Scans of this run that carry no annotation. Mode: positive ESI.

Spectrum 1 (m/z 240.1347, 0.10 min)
59.055:2 73.029:3 84.080:2 85.041:22 88.115:2 89.062:3 111.056:3 127.087:52 139.051:4 149.023:5 153.100:3 155.120:2 164.078:6 180.068:2 180.980:10 181.016:3 195.121:10 198.093:6 198.117:3 198.948:3 223.115:17 223.159:5 240.134:100

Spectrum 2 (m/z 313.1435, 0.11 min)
91.055:77 149.023:100 183.107:4 205.084:29 296.198:7 313.143:58

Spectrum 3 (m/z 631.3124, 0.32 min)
111.039:12 155.064:64 173.073:60 199.084:11 208.091:12 217.097:100 261.124:16 316.136:16 323.151:7 327.126:8 345.141:32 371.158:12 389.162:40 424.186:11 433.188:89 433.227:7 434.190:6 450.208:6 451.197:9 477.212:27 505.721:7 527.726:9 527.762:8 532.231:7 539.244:13 549.741:17 558.750:8 561.222:18 605.241:11 605.259:17 613.766:19 614.243:7 614.282:17 614.400:6 622.771:25 629.276:9

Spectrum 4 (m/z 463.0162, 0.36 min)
135.003:56 217.004:6 217.081:7 268.999:5 299.010:100 381.089:7 463.015:54

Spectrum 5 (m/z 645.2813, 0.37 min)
133.087:4 135.006:5 186.996:12 212.119:5 213.124:4 219.093:4 269.001:25 299.008:8 316.982:5 317.111:5 317.135:4 344.996:3 399.094:6 433.007:9 434.023:3 460.274:7 460.306:3 481.117:10 481.161:5 515.003:4 525.056:5 563.045:6 563.095:8 563.176:4 563.232:8 563.261:9 584.950:4 585.039:5 585.096:4 585.175:6 585.293:3 615.470:7 627.033:9 627.180:8 628.370:7 645.273:100

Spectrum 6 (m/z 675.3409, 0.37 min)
186.992:15 187.011:13 262.994:46 269.004:64 344.997:26 345.993:23 346.988:18 347.040:18 349.121:11 351.025:24 429.121:13 429.236:20 433.011:20 451.034:40 509.011:14 511.045:89 511.072:21 511.139:43 514.999:100 545.019:33 593.054:15 593.313:34 615.019:62 615.141:78 615.221:39 615.487:31 618.239:16 648.989:32 649.309:16 658.462:16 670.276:24

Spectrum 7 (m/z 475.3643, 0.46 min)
88.113:34 89.116:8 100.113:7 376.260:76 475.364:100

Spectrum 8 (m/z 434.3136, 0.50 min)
59.063:10 105.069:2 106.071:1 119.087:1 120.090:1 121.064:1 121.091:1 136.082:1 267.132:1 268.129:1 269.122:1 333.142:1 374.244:1 376.259:2 389.186:6 417.192:1 417.217:4 434.311:100

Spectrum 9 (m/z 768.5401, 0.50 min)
376.258:100 393.285:84 751.510:22 768.536:23

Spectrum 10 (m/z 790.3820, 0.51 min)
105.070:6 267.123:8 387.180:100 404.206:61 414.214:8 415.219:6 790.379:30

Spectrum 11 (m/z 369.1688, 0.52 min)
101.057:6 105.069:31 105.087:5 121.066:3 123.118:7 142.077:6 155.084:6 197.133:7 217.160:4 230.114:8 296.164:23 309.168:9 327.072:4 352.202:9 352.235:14 369.167:100

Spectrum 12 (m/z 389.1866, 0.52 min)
70.037:2 77.041:3 79.060:2 103.054:2 105.070:45 106.075:35 107.076:5 120.052:4 121.062:15 122.070:6 123.079:2 129.056:2 147.072:2 269.127:6 283.102:4 283.113:4 329.095:5 353.326:3 389.184:100

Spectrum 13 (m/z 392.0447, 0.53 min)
149.024:62 150.024:32 167.027:4 168.034:8 271.932:22 272.128:13 308.201:5 374.238:15 374.252:18 374.275:9 374.958:9 375.246:93 376.259:100

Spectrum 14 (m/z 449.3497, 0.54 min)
74.098:12 298.138:1 302.184:1 376.259:14 449.347:100

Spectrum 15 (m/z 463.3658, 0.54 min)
88.113:67 376.260:16 463.363:100

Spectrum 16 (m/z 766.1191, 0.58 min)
351.299:5 374.250:22 376.261:100 377.270:9 390.271:26 391.276:37 393.293:48 398.241:22 409.163:17 437.211:12 438.206:23 453.168:18 644.119:14 706.008:30 749.500:15

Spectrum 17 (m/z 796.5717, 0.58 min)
376.259:37 409.163:83 410.165:79 421.318:100 796.568:13

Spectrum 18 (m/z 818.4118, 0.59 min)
119.086:12 281.137:5 387.182:25 404.207:15 415.211:100 432.238:47 818.411:39

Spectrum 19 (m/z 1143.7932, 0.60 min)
376.260:60 393.286:100 751.511:32 768.539:100 1143.792:33

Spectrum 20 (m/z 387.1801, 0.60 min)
105.071:85 121.065:15 267.123:6 281.104:4 387.183:100

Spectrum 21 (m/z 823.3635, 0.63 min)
409.163:23 437.194:100 823.364:32

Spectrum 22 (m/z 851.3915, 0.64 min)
376.261:4 437.194:100 475.365:35 476.368:41 851.398:31

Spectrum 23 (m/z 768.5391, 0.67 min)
376.260:100 393.287:74 751.513:16 768.539:23

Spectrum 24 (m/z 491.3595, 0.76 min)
100.112:4 207.114:4 308.198:23 374.245:18 392.255:60 491.360:100

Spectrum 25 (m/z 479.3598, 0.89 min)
88.113:15 102.130:1 308.199:1 374.241:2 392.256:5 419.213:1 444.320:3 462.334:4 477.830:1 479.357:100

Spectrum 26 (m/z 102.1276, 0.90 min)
60.048:75 60.084:26 102.129:100

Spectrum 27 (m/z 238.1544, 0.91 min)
57.073:4 84.084:6 88.113:21 88.123:5 98.979:7 108.085:5 109.081:5 112.052:2 152.932:4 154.105:6 155.076:10 160.001:3 167.079:3 178.095:5 179.152:11 180.098:6 196.106:2 196.139:37 196.920:11 221.128:2 221.154:3 238.158:100

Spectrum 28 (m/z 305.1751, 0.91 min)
59.062:7 69.037:17 105.068:7 113.062:16 128.064:17 129.072:8 139.002:4 141.072:14 143.088:35 154.079:6 157.010:6 157.100:98 158.014:9 171.072:9 175.111:22 184.972:9 185.045:10 185.133:58 204.057:10 212.148:10 213.129:100 241.122:86 241.132:42 245.146:7 245.172:33 273.147:72 287.244:32 288.205:12

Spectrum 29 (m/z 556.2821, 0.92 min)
133.087:4 371.228:15 393.148:24 433.182:8 511.224:100 556.282:57

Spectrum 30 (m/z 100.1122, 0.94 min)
53.042:5 55.057:100 83.087:69 100.114:85

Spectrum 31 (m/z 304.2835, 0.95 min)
58.068:6 69.035:11 88.078:4 88.118:12 91.055:8 98.978:4 111.115:5 113.061:100 160.138:6 196.135:20 199.170:6 212.236:15 213.108:8 256.259:8 262.980:13 262.986:9 287.147:9 287.163:11 287.199:9

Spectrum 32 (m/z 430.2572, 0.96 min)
88.115:81 100.114:4 102.129:17 132.143:5 307.931:22 315.213:7 350.325:20 370.217:5 372.292:11 413.223:11 430.258:100

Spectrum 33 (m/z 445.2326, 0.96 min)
59.062:22 59.073:5 85.034:3 100.115:3 189.031:4 202.957:6 220.910:5 220.975:14 230.243:6 255.075:2 296.999:12 297.018:5 315.182:2 333.102:4 341.015:7 341.053:6 353.195:4 384.998:2 385.033:4 385.295:2 428.205:6 428.290:17 445.233:100

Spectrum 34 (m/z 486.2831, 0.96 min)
83.087:9 88.114:93 100.112:100 105.067:14 230.242:10 357.159:6 383.104:20 387.175:20 399.263:20 426.184:21 451.343:42 469.197:50

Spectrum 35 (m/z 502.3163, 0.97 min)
88.114:100 161.121:9 161.135:9 217.927:7 291.236:17 385.249:10 493.828:6

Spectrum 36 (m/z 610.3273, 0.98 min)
100.113:8 355.071:3 393.148:11 511.223:57 610.329:100

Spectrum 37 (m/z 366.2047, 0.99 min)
88.079:5 88.112:100 223.103:8 279.093:39 366.202:20

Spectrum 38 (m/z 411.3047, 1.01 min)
58.067:5 88.113:11 123.115:8 184.948:5 272.162:12 282.181:9 310.175:5 310.198:6 320.187:5 338.213:100 393.346:7 394.250:13

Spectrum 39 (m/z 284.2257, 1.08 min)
57.071:8 73.029:8 85.063:7 88.114:55 89.065:13 98.985:100 107.084:19 133.084:6 139.080:7 155.047:33 161.093:16 161.130:7 177.107:17 177.125:18 183.075:7 189.163:8 197.123:15 199.139:8 199.181:10 207.174:57 207.193:10 211.102:13 211.116:19 224.055:8 224.135:23 228.094:12 235.170:57 239.146:76 249.119:12 249.180:19 267.141:38 267.172:82 267.195:41 267.221:9 267.234:14 284.223:52

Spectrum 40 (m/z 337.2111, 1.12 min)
59.063:100 216.946:13 279.093:9 295.232:9 337.214:69

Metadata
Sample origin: Mus musculus
Genotype: db/db
Enos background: +/+
Material: retina
Health: diabetic
Study: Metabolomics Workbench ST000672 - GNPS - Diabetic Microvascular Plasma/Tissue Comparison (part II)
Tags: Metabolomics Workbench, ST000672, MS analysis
